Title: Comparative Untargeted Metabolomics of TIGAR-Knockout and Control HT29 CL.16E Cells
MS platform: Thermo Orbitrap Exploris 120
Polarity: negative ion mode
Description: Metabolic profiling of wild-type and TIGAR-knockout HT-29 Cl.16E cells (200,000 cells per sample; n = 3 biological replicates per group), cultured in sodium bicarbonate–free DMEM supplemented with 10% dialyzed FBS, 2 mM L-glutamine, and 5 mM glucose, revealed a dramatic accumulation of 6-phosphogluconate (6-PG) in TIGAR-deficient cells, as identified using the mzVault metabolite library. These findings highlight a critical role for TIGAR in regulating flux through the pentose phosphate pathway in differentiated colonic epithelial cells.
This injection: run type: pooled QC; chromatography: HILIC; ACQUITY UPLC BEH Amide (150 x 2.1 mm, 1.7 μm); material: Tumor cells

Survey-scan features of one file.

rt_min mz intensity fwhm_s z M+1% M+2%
3.81 119.0170 5.0e6 4 - - -
3.81 164.9550 1.9e6 13 - - -
3.81 281.2487 1.3e6 41 - - -
3.81 173.0568 5.1e5 2 - - -
3.82 187.0724 8.7e5 2 - - -
3.82 72.9931 2.1e6 5 - - -
3.82 157.0367 1.9e6 2 - - -
3.82 97.0044 6.0e5 3 - - -
3.82 133.0143 5.5e5 8 - - -
3.83 334.0352 6.5e5 2 - - -
3.83 136.9646 5.1e5 3 - - -
3.83 193.9860 5.3e5 3 - - -
3.84 218.1034 2.9e6 2 1 9 -
3.84 298.0700 8.4e5 4 1 17 -
3.84 183.0663 5.4e5 4 - - -
3.84 142.0510 5.0e5 3 - - -
3.85 185.0568 1.6e6 2 1 8 23
3.85 223.0394 5.0e5 2 - - -
3.86 504.0863 1.8e6 2 1 21 11
3.86 171.0663 2.9e6 2 1 11 -
3.86 164.9550 2.0e6 4 - - -
3.86 87.0087 1.4e6 3 - - -
3.86 215.1038 5.6e5 4 - - -
3.86 218.1034 2.9e6 1 - - -
3.86 134.8947 2.3e6 1 - - -
3.86 116.0353 9.9e5 1 - - -
3.86 127.0765 9.3e5 2 - - -
3.87 194.9059 8.3e5 13 - - -
3.87 239.9618 6.9e5 2 - - -
3.87 136.0074 4.8e5 2 - - -
3.87 196.9943 5.1e5 14 - - -
3.88 242.0436 8.0e5 2 - - -
3.88 190.0371 6.2e5 4 - - -
3.88 89.0245 2.4e6 2 - - -
3.89 119.0170 5.1e6 3 - - -
3.89 112.9611 2.0e6 4 - - -
3.89 116.9286 9.5e5 16 - - -
3.89 243.0276 1.1e6 7 - - -
3.89 154.9474 9.8e5 14 - - -
3.89 98.0247 7.7e5 2 - - -
3.90 329.0063 8.5e5 4 - - -
3.90 153.0085 8.2e5 4 - - -
3.91 72.9931 1.5e6 5 - - -
3.91 540.0839 1.1e6 3 - - -
3.91 352.0450 3.9e6 10 - - -
3.91 516.0864 5.1e5 2 - - -
3.91 329.0927 9.1e5 3 - - -
3.91 256.0398 5.5e5 5 - - -
3.91 258.5474 4.9e5 3 - - -
3.92 76.9700 6.1e6 21 - - -
3.92 119.0170 5.4e6 3 - - -
3.92 183.9675 1.8e6 33 - - -
3.92 80.9651 5.5e5 10 - - -
3.92 370.1615 4.7e5 2 - - -
3.92 112.9611 2.1e6 1 - - -
3.92 164.9549 1.9e6 2 - - -
3.92 135.9451 1.0e6 6 - - -
3.92 353.0485 5.0e5 5 - - -
3.93 519.0860 2.5e6 3 1 15 9
3.93 215.0674 2.2e6 2 1 9 -
3.93 185.0567 5.4e5 2 - - -
3.94 89.0244 2.6e6 2 - - -
3.94 187.0976 1.6e6 2 - - -
3.94 110.0248 1.0e6 12 - - -
3.94 84.0454 4.9e5 7 - - -
3.94 74.0247 5.6e5 2 - - -
3.95 158.0095 8.1e5 5 - - -
3.95 87.0087 1.2e6 2 - - -
3.95 116.0353 6.2e5 3 - - -
3.96 218.1034 4.1e6 1 - - -
3.96 89.0244 2.6e6 3 1 5 -
3.96 112.9611 2.3e6 3 - - -
3.96 134.8947 2.0e6 2 - - -
3.96 152.9958 9.4e5 1 - - -
3.96 345.0587 8.2e5 7 1 14 39
3.96 515.1023 8.1e5 7 1 22 -
3.96 92.9280 6.2e5 1 - - -
3.96 115.0037 4.8e5 5 - - -
3.96 164.9550 2.0e6 2 - - -
3.96 98.0247 8.1e5 4 - - -
3.97 165.0405 8.0e5 4 - - -
3.97 76.9700 5.9e6 2 - - -
3.97 119.0170 4.9e6 1 - - -
3.97 327.0270 1.1e6 8 - - -
3.97 197.0932 6.6e5 18 - - -
3.97 74.0247 5.6e5 3 - - -
3.98 98.0247 5.9e5 3 - - -
3.98 135.9451 9.4e5 30 - - -
3.99 119.0170 4.9e6 2 - - -
3.99 306.0410 1.2e6 2 - - -
3.99 245.0432 1.1e6 2 - - -
3.99 172.9579 8.7e5 13 - - -
4.00 112.9611 2.1e6 2 - - -
4.00 239.0594 1.3e6 3 - - -
4.00 228.0279 1.5e6 2 - - -
4.00 72.9931 9.2e5 5 - - -
4.00 267.0735 1.1e6 3 1 14 -
4.01 332.0922 9.4e5 3 1 16 -
4.02 164.9549 2.3e6 3 - - -
4.02 305.0333 8.6e5 8 - - -
4.02 114.9582 8.3e5 169 - - -
4.02 119.0170 5.0e6 2 - - -
4.02 147.0452 2.4e6 5 1 9 -
4.03 128.0353 2.1e6 4 - - -
4.03 292.0610 1.2e6 5 1 16 -
4.03 306.0433 8.7e5 4 - - -
4.03 256.1555 6.9e5 3 1 21 -
4.03 227.0674 5.3e6 12 1 11 -
4.03 262.0932 4.2e6 2 1 13 -
4.03 112.9611 2.2e6 4 - - -
4.04 325.0889 2.8e6 3 1 11 -
4.04 98.0247 5.1e5 2 - - -
4.04 89.0244 2.0e6 5 - - -
4.04 507.0859 5.6e5 3 - - -
4.05 119.0170 5.1e6 1 - - -
4.05 126.0032 2.2e6 1 - - -
4.05 165.0669 4.7e5 16 - - -
4.05 417.0752 9.9e5 6 - - -
4.05 160.0073 7.0e5 13 - - -
4.05 125.0067 5.9e5 1 - - -
4.06 259.0394 2.7e6 14 1 12 -
4.06 306.0429 9.4e5 5 - - -
4.06 149.0456 8.0e5 2 - - -
4.06 260.0472 6.6e5 9 - - -
4.06 211.0013 2.2e6 2 - - -
4.06 154.0510 1.0e6 8 - - -
4.07 162.9579 5.8e6 3 - - -
4.07 79.9573 3.7e6 2 - - -
4.07 203.0866 1.1e6 6 - - -
4.07 126.0116 1.0e6 2 - - -
4.08 309.0399 4.6e6 7 1 12 5
4.08 244.0827 4.3e6 8 - - -
4.08 254.0500 1.9e6 15 - - -
4.08 125.0107 3.7e6 1 - - -
4.09 999.1094 2.2e6 4 - - -
4.09 771.0627 1.2e6 5 1 21 -
4.09 396.0182 7.7e5 5 - - -
4.09 1021.0910 4.8e5 5 - - -
4.09 624.0660 6.1e6 4 1 16 22
4.09 874.0952 5.2e6 3 1 25 30
4.09 79.9573 4.3e6 2 - - -
4.09 164.9550 2.2e6 6 - - -
4.09 521.0333 1.9e6 5 - - -
4.09 241.0119 1.2e6 4 - - -
4.09 273.0729 8.4e5 6 - - -
4.09 202.0788 3.3e6 6 1 17 -
4.09 381.1080 2.8e6 2 1 16 -
4.09 125.0068 1.5e6 4 - - -
4.09 1001.1057 1.1e6 3 1 22 -
4.09 537.0073 5.2e5 6 - - -
4.10 646.0481 6.7e5 5 - - -
4.10 1000.1109 6.7e5 3 - - -
4.10 376.0321 9.3e5 3 - - -
4.10 136.8917 4.8e5 8 - - -
4.11 119.0170 5.1e6 4 - - -
4.11 286.9780 8.2e5 6 - - -
4.11 896.0773 8.1e5 5 - - -
4.11 119.9761 5.5e5 11 - - -
4.12 434.0970 7.6e5 5 - - -
4.12 89.0244 1.8e6 5 - - -
4.13 125.0045 1.2e6 3 - - -
4.13 163.9999 5.7e5 7 - - -
4.13 218.1035 6.1e5 2 - - -
4.13 384.9710 4.9e5 17 - - -
4.14 290.0454 8.0e5 2 1 15 -
4.14 209.0568 6.6e5 9 - - -
4.14 418.0001 5.3e5 2 - - -
4.14 183.9675 1.7e6 2 - - -
4.14 515.6811 6.3e5 4 2 50 -
4.14 494.1845 5.5e5 4 - - -
4.14 291.0294 4.8e5 5 - - -
4.14 173.0819 4.8e5 2 - - -
4.15 89.0244 1.6e6 4 - - -
4.15 522.1053 6.7e5 9 - - -
4.15 154.9473 7.1e5 2 - - -
4.15 460.1423 4.7e5 8 - - -
4.15 265.0943 4.7e5 2 - - -
4.16 101.0608 3.6e6 2 - - -
4.16 195.0510 1.8e6 2 - - -
4.16 165.0193 1.0e6 31 - - -
4.16 135.0299 5.1e5 6 - - -
4.16 119.0170 5.2e6 2 - - -
4.16 521.1016 3.0e6 9 - - -
4.16 212.0677 1.4e6 5 - - -
4.17 163.0248 1.1e6 5 - - -
4.17 195.0510 2.0e6 1 - - -
4.17 514.6729 1.4e6 4 2 40 -
4.17 129.0194 5.6e5 4 - - -
4.18 146.0459 9.7e5 3 - - -
4.18 119.0170 5.1e6 2 - - -
4.18 213.0170 4.1e6 4 1 7 -
4.18 501.6651 1.8e6 4 2 43 -
4.18 231.0275 1.3e6 4 1 7 -
4.18 116.9286 9.9e5 5 - - -
4.18 380.1305 8.7e5 2 1 16 -
4.18 125.0357 5.9e5 4 - - -
4.18 362.1200 5.3e5 2 - - -
4.19 316.0974 1.2e6 2 1 15 -
4.20 296.0736 2.2e6 3 1 11 -
4.20 380.0740 5.4e5 3 - - -
